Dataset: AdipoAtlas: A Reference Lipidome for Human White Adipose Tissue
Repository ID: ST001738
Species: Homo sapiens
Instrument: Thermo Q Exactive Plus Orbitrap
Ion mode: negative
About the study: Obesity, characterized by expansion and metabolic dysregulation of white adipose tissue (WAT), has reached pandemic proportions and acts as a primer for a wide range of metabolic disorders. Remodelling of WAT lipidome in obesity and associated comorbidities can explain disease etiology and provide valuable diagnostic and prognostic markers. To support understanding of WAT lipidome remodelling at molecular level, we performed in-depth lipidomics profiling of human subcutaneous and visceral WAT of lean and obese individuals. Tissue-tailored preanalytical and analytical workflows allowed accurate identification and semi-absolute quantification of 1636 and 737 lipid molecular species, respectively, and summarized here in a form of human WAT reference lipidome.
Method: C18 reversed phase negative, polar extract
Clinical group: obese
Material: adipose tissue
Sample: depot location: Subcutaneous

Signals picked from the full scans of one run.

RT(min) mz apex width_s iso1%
0.50 224.909 1.4e5 8 -
0.50 118.041 1.0e5 10 -
0.50 324.846 9.3e4 8 -
0.50 161.884 6.3e4 9 -
0.50 125.899 4.6e4 8 -
0.51 628.719 1.1e6 3 18
0.51 552.723 1.1e6 3 32
0.51 180.899 1.0e6 3 -
0.51 207.918 1.0e6 4 -
0.51 340.854 8.6e5 2 -
0.51 264.874 8.6e5 3 -
0.51 187.929 8.1e5 4 -
0.51 321.872 7.9e5 2 -
0.51 481.791 7.7e5 3 -
0.51 143.939 7.6e5 4 -
0.51 280.869 7.5e5 3 -
0.51 103.920 7.3e5 3 -
0.51 187.942 7.2e5 3 -
0.51 136.910 7.0e5 23 -
0.51 103.949 6.6e5 3 12
0.51 249.978 6.2e5 3 -
0.51 406.793 6.1e5 3 -
0.51 148.919 5.3e5 2 -
0.51 163.929 5.2e5 4 -
0.51 101.952 5.1e5 3 -
0.51 305.860 4.2e5 3 -
0.51 260.863 4.1e5 2 -
0.51 486.784 3.7e5 2 -
0.51 203.937 3.4e5 2 -
0.51 121.029 3.4e5 6 -
0.51 453.786 3.3e5 3 -
0.51 240.911 3.3e5 2 -
0.51 163.941 3.2e5 3 -
0.51 626.724 3.0e5 2 62
0.51 472.760 2.9e5 6 -
0.51 145.931 2.7e5 3 -
0.51 339.857 2.7e5 3 -
0.51 421.797 2.6e5 2 -
0.51 324.834 2.6e5 8 -
0.51 394.793 2.4e5 3 -
0.51 332.868 2.4e5 2 -
0.51 312.860 2.3e5 2 -
0.51 444.786 2.1e5 2 -
0.51 194.924 2.1e5 3 -
0.51 239.903 2.1e5 3 -
0.51 774.649 2.0e5 2 -
0.51 558.714 2.0e5 4 -
0.51 846.579 2.0e5 2 35
0.51 351.853 1.9e5 3 -
0.51 294.869 1.9e5 2 -
0.51 333.866 1.9e5 3 -
0.51 438.835 1.8e5 2 -
0.51 352.853 1.8e5 5 -
0.51 316.870 1.7e5 3 -
0.51 196.885 1.7e5 2 -
0.51 245.983 1.7e5 2 -
0.51 772.579 1.6e5 3 -
0.51 386.841 1.5e5 7 -
0.51 290.873 1.5e5 2 -
0.51 263.858 1.4e5 2 -
0.51 162.878 1.4e5 2 -
0.51 499.779 1.4e5 3 -
0.51 159.947 1.3e5 2 -
0.51 776.650 1.3e5 3 -
0.51 278.853 1.3e5 2 -
0.51 104.929 1.3e5 2 -
0.51 670.659 1.2e5 4 -
0.51 254.866 1.2e5 3 -
0.51 232.932 1.2e5 4 -
0.51 205.936 1.2e5 3 -
0.51 250.858 1.2e5 3 -
0.51 104.928 1.2e5 3 -
0.51 157.016 1.1e5 3 -
0.51 157.931 1.1e5 2 -
0.51 342.852 1.1e5 2 -
0.51 150.934 1.1e5 2 -
0.51 327.830 1.1e5 8 35
0.51 344.852 1.1e5 5 -
0.51 303.861 1.1e5 2 -
0.51 263.866 1.0e5 3 -
0.51 278.873 1.0e5 2 -
0.51 101.941 9.9e4 3 -
0.51 279.861 9.7e4 3 -
0.51 550.728 9.7e4 3 -
0.51 296.864 9.5e4 2 -
0.51 632.715 9.4e4 2 -
0.51 304.869 9.4e4 2 -
0.51 844.584 9.3e4 2 -
0.51 479.711 9.3e4 4 -
0.51 179.936 9.2e4 4 -
0.51 161.926 8.8e4 2 -
0.51 150.916 8.7e4 2 -
0.51 364.799 8.5e4 2 -
0.51 172.958 8.5e4 3 -
0.51 210.876 7.9e4 4 -
0.51 162.933 7.8e4 2 -
0.51 236.926 7.8e4 3 -
0.51 291.872 7.8e4 2 -
0.51 149.937 7.5e4 2 -
0.51 118.943 7.4e4 3 -
0.51 305.864 7.3e4 4 -
0.51 205.923 6.0e4 4 -
0.51 124.955 5.7e4 3 -
0.51 201.932 5.6e4 2 -
0.51 802.573 5.6e4 3 -
0.51 438.752 5.4e4 2 -
0.51 992.508 5.3e4 2 -
0.51 247.983 5.3e4 2 -
0.51 153.997 4.7e4 4 -
0.51 331.864 4.4e4 5 -
0.51 141.056 4.1e4 5 -
0.52 700.649 7.2e5 3 23
0.52 325.854 5.7e5 5 -
0.52 434.757 5.2e5 2 -
0.52 350.911 5.0e5 3 -
0.52 672.654 4.6e5 4 12
0.52 100.904 4.2e5 4 -
0.52 182.897 4.2e5 21 -
0.52 333.859 3.9e5 4 -
0.52 309.864 3.9e5 2 -
0.52 698.654 2.9e5 3 35
0.52 436.755 2.7e5 3 -
0.52 498.784 2.5e5 5 -
0.52 142.896 2.4e5 5 -
0.52 422.788 2.4e5 2 -
0.52 407.791 2.0e5 2 -
0.52 586.708 1.8e5 3 -
0.52 918.509 1.7e5 3 37
0.52 340.835 1.5e5 7 -
0.52 362.875 1.4e5 4 -
0.52 325.833 1.3e5 10 -
0.52 1064.440 1.2e5 2 -
0.52 349.867 1.2e5 4 -
0.52 804.568 1.1e5 3 -
0.52 772.654 1.0e5 2 -
0.52 348.915 1.0e5 3 -
0.52 478.798 9.5e4 2 -
0.52 288.827 9.4e4 2 -
0.52 298.856 9.2e4 3 -
0.52 323.859 9.0e4 4 -
0.52 412.784 7.9e4 3 -
0.52 162.983 7.5e4 5 -
0.52 599.716 7.4e4 2 -
0.52 470.764 6.9e4 6 -
0.52 358.846 6.8e4 2 -
0.52 770.583 6.4e4 3 -
0.52 279.848 6.4e4 3 -
0.52 311.862 6.3e4 4 -
0.52 479.796 6.3e4 3 -
0.52 184.890 5.1e4 3 -
0.52 571.709 4.6e4 6 -
0.52 479.789 4.3e4 5 -
0.52 105.936 4.0e4 6 -
0.52 198.023 3.9e4 12 -
0.52 488.783 3.9e4 4 -
0.52 135.045 3.9e4 6 -
0.53 180.973 5.3e5 3 -
0.53 226.054 1.6e5 17 -
0.53 164.842 1.3e5 3 -
0.53 658.638 1.3e5 3 -
0.53 157.087 1.0e5 8 -
0.53 626.648 9.1e4 4 -
0.53 109.029 8.4e4 21 -
0.53 474.757 8.4e4 6 -
0.53 916.513 8.1e4 4 38
0.53 770.637 7.4e4 6 -
0.53 551.727 6.9e4 3 -
0.53 414.799 6.7e4 3 -
0.53 690.620 5.3e4 4 -
0.53 186.003 5.3e4 13 -
0.53 134.914 4.6e4 11 -
0.53 400.756 4.4e4 6 -
0.53 512.835 4.3e4 4 -
0.53 163.004 4.0e4 9 -
0.53 704.645 3.8e4 4 -
0.53 316.858 6.9e4 7 -
0.53 442.794 6.3e4 4 -
0.53 766.641 5.9e4 5 -
0.53 254.826 5.8e4 7 -
0.53 654.696 5.7e4 7 -
0.53 546.688 5.2e4 6 -
0.53 111.009 4.8e4 11 -
0.53 176.962 4.4e4 4 -
0.53 840.566 3.9e4 3 -
0.53 386.760 3.8e4 6 -
0.54 544.690 1.5e5 5 -
0.54 768.636 1.4e5 5 -
0.54 620.711 1.2e5 5 34
0.54 398.760 1.2e5 7 -
0.54 224.039 6.3e4 8 -
0.54 684.677 5.9e4 7 -
0.54 464.776 4.2e4 7 -
0.55 228.070 5.2e5 22 -
0.55 298.835 5.0e5 10 5
0.55 622.706 4.2e5 6 19
0.55 134.988 1.9e5 17 -
0.55 198.803 1.9e5 4 -
0.55 252.829 1.6e5 9 -
0.55 376.851 1.1e5 13 -
0.55 538.746 1.1e5 9 -
0.55 396.838 7.9e4 8 -
0.55 296.839 5.9e4 9 -
0.55 752.664 5.3e4 5 -
0.55 616.768 5.2e4 9 -
0.55 414.755 4.9e4 6 -
0.55 464.821 4.7e4 9 -
0.56 180.900 9.6e5 20 3
0.56 184.007 9.2e5 17 7
0.56 134.866 7.1e5 15 -
0.56 476.776 7.0e5 8 11
0.56 466.816 3.7e5 10 -
0.56 138.907 1.9e5 23 -
0.56 612.747 1.6e5 6 -
0.56 172.007 1.3e5 20 -
0.56 492.771 1.3e5 8 -
0.56 123.009 1.1e5 17 -
0.56 152.978 1.1e5 21 -
0.56 299.824 7.1e4 9 -
0.56 112.004 6.5e4 10 -
0.56 836.624 5.6e4 5 -
0.56 612.678 5.5e4 5 -
0.56 522.768 5.3e4 5 -
0.56 127.004 4.1e4 10 -
0.56 315.825 3.9e4 9 -
0.56 169.087 3.8e4 13 -
0.56 122.025 3.8e4 12 -
0.57 404.846 3.2e5 12 -
0.57 690.693 9.0e4 6 28
0.57 221.025 6.9e4 22 -
0.57 199.887 5.8e4 22 -
0.57 127.040 4.3e4 19 -
0.57 626.702 3.9e4 6 -
0.58 297.827 1.7e5 13 -
0.58 229.073 6.6e4 18 -
0.58 450.838 5.7e4 10 -
0.59 474.780 1.4e5 9 33
0.59 198.803 1.3e5 5 -
0.59 342.815 8.5e4 14 -
0.59 467.819 4.1e4 8 -
0.60 618.764 1.9e5 9 19
0.60 466.747 8.6e4 8 -
0.60 606.734 8.2e4 7 -
0.60 153.900 8.2e4 20 -
0.60 124.004 6.3e4 35 -
0.60 343.820 5.6e4 11 -
0.60 402.851 4.4e4 10 -
0.60 472.833 5.1e5 17 -
0.60 316.801 2.7e5 13 9
0.60 534.804 2.5e5 15 12
0.60 544.763 9.5e4 7 -
0.60 634.738 4.1e4 9 -
0.60 532.809 4.0e4 12 -
0.60 320.795 3.7e4 8 -
0.61 230.766 5.8e5 20 -
0.61 560.758 4.3e4 7 -
0.61 314.806 3.9e4 9 -
0.62 236.759 1.7e5 20 -
0.63 304.909 2.0e5 21 -
0.63 686.752 5.1e4 12 -
0.63 608.735 5.0e4 13 -
0.63 464.802 4.0e4 12 -
0.64 197.890 1.7e5 21 -
0.64 521.774 7.1e4 19 -
0.64 488.808 6.6e4 14 -
0.64 406.846 5.3e4 16 -
0.64 318.891 4.6e4 19 -
0.64 456.788 4.6e4 13 -
0.64 238.757 4.4e4 19 -
0.64 420.841 4.0e4 17 -
0.65 320.886 6.4e5 20 7
0.65 462.805 1.1e5 17 -
0.65 602.792 8.7e4 17 -
0.65 470.838 7.0e4 14 -
0.65 524.775 5.9e4 17 -
0.65 394.817 4.3e4 12 -
0.65 410.803 3.9e4 12 -
0.66 473.837 5.5e4 13 -
0.67 258.916 4.1e5 21 6
0.67 198.803 6.5e4 5 -
0.68 278.902 8.3e4 22 -
0.69 540.821 1.3e5 16 -
0.70 474.833 6.3e4 16 -
0.71 388.874 2.2e5 17 -
0.71 192.929 1.3e5 8 -
0.71 176.979 3.7e4 19 -
0.72 332.660 6.7e4 17 -
0.72 375.843 6.1e4 18 -
0.72 294.880 5.5e4 16 -
0.73 150.983 2.9e5 22 -
0.73 456.861 1.4e5 16 -
0.73 148.939 4.0e4 7 -
0.74 232.764 8.6e5 19 -
0.74 234.761 5.3e5 19 -
0.74 187.861 1.2e5 17 -
0.74 189.858 7.4e4 17 -
0.74 670.779 4.9e4 14 -
0.74 410.865 3.9e4 15 -
0.76 524.849 7.6e4 13 -
0.76 346.890 6.1e4 17 -
0.76 536.804 4.1e4 17 -
0.76 312.855 3.8e4 16 -
0.77 310.858 1.1e5 17 -
0.77 125.873 9.9e4 16 -
0.77 227.894 9.7e4 19 -
0.77 330.662 6.3e4 17 -
0.77 443.831 6.0e4 16 -
0.77 608.809 5.7e4 13 -
0.77 378.845 5.6e4 15 -
0.77 222.985 4.6e4 18 -
0.78 332.860 4.1e4 14 -
0.79 217.865 1.4e5 16 -
0.79 192.929 1.3e5 7 -
0.79 159.979 4.5e4 21 -
0.80 225.897 2.9e5 19 -
0.80 215.868 2.2e5 15 -
0.80 127.870 7.1e4 14 -
0.80 239.949 6.4e4 16 -
0.80 176.962 6.3e4 20 -
0.80 160.976 4.8e4 23 -
0.80 288.937 4.7e4 12 -
0.81 199.899 5.5e4 15 -
0.81 318.895 3.8e4 17 -
0.82 191.946 4.4e4 10 -
0.83 197.902 1.4e5 19 -
0.83 123.902 1.2e5 23 -
0.84 164.927 8.5e4 13 -
0.84 198.803 4.6e4 8 -
0.84 322.887 4.4e4 15 -
0.85 304.914 9.8e4 13 -
0.85 112.986 8.4e5 16 -
0.85 256.955 4.4e5 4 -
0.85 228.960 1.6e5 5 -
0.85 239.903 1.2e5 5 -
0.85 229.874 9.5e4 5 -
0.85 210.950 7.1e4 6 -
0.85 240.911 6.5e4 4 -
0.85 288.927 5.1e4 3 -
0.85 148.939 4.5e4 4 -
0.85 231.871 4.4e4 4 -
0.85 272.883 3.9e4 3 -
0.86 242.943 2.7e5 14 6
0.86 172.958 2.0e5 6 -
0.86 232.925 6.0e4 6 -
0.86 275.880 4.0e4 4 -
0.87 326.903 5.2e5 18 4
0.87 378.918 2.1e5 3 -
0.87 310.931 1.7e5 11 -
0.87 226.966 9.8e4 13 -
0.87 248.887 8.1e4 19 -
0.87 411.881 5.7e4 3 -
0.87 368.889 5.0e4 3 -
0.87 676.796 4.9e4 3 -
0.87 365.888 4.4e4 4 -
0.87 592.836 4.2e4 10 -
0.87 324.908 4.0e4 18 -
0.88 394.891 1.0e6 3 6
0.88 170.871 4.8e5 21 -
0.88 384.862 3.5e5 3 -
0.88 462.878 2.1e5 2 -
0.88 316.874 1.9e5 4 -
0.88 530.866 1.6e5 2 -
0.88 514.893 1.3e5 3 -
0.88 446.906 1.2e5 3 -
0.88 386.858 9.5e4 3 -
0.88 582.881 9.0e4 2 -
0.88 452.849 8.2e4 2 -
0.88 520.837 7.8e4 2 -
0.88 588.825 7.5e4 2 -
0.88 205.840 7.0e4 12 -
0.88 318.871 6.8e4 3 -
0.88 392.895 6.0e4 3 -
0.88 656.812 4.7e4 2 -
0.88 174.865 4.5e4 20 -
0.88 734.828 4.4e4 2 -
0.88 504.864 3.8e4 3 -
0.89 160.842 5.9e5 5 -
0.89 162.839 5.5e5 4 -
0.89 126.881 4.4e5 13 -
0.89 172.868 3.4e5 21 -
0.89 128.878 2.5e5 13 -
0.89 164.836 2.0e5 4 -
0.89 207.837 6.5e4 14 -
0.89 130.875 4.5e4 7 -
0.90 138.860 1.7e5 32 -
0.91 167.871 7.0e4 4 -
0.91 169.868 4.4e4 4 -
0.92 136.863 9.8e5 32 -
0.92 115.921 3.5e5 4 -
0.92 978.761 5.1e4 6 -
0.92 841.789 4.1e4 4 -
0.92 709.829 4.0e4 2 -
0.92 114.990 3.6e5 3 -
0.92 136.862 2.8e5 34 -
0.92 226.966 6.3e4 4 -
0.92 880.796 5.7e4 6 -
0.92 133.910 4.9e4 4 -
0.92 811.810 3.9e4 9 -
0.93 224.803 5.1e5 3 -
0.93 953.798 3.8e4 2 -
0.94 178.815 8.4e5 11 -
